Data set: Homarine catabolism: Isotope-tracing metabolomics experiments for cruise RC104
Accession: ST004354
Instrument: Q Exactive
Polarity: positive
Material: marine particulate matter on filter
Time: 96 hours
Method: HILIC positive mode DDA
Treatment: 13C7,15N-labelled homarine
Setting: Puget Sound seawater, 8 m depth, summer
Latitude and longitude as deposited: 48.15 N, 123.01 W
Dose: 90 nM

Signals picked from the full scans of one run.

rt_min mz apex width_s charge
5.20 83.0211 8.1e3 14 -
5.20 329.1382 8.1e3 9 -
5.22 198.0792 5.5e4 26 -
5.22 347.1489 3.3e4 23 -
5.22 136.0906 2.2e4 17 -
5.22 234.1849 1.8e4 98 -
5.22 148.0965 1.7e4 17 -
5.22 141.0656 1.4e4 32 -
5.22 333.1331 1.2e4 14 -
5.22 211.1073 1.1e4 16 -
5.22 176.1432 1.1e4 193 -
5.22 186.1850 1.1e4 30 -
5.22 610.1829 1.0e4 96 -
5.22 215.0885 9.9e3 6 -
5.22 255.0971 9.2e3 29 -
5.22 82.8653 8.8e3 53 -
5.22 83.0747 8.7e3 22 -
5.22 247.1477 8.4e3 52 -
5.25 112.0507 2.2e4 41 -
5.25 135.9778 1.5e4 19 -
5.25 324.0732 8.4e3 32 -
5.25 344.2983 8.2e3 19 -
5.27 104.1072 2.6e4 26 -
5.27 175.1075 2.1e4 43 -
5.27 209.0517 2.0e4 64 -
5.27 79.9902 7.9e3 14 -
5.27 186.2213 7.7e3 20 -
5.30 208.9181 1.3e4 57 -
5.30 217.1583 8.8e3 23 -
5.30 179.0635 8.6e3 15 -
5.32 157.0970 8.2e3 16 -
5.32 198.1122 8.1e3 32 -
5.34 231.0836 2.4e4 30 -
5.34 229.1907 1.2e4 30 -
5.34 217.0885 9.0e3 192 -
5.37 116.1071 1.9e4 35 -
5.37 233.9144 9.5e3 33 -
5.44 293.8953 1.1e4 51 -
5.44 313.1428 1.0e4 28 -
5.44 94.5470 9.2e3 19 -
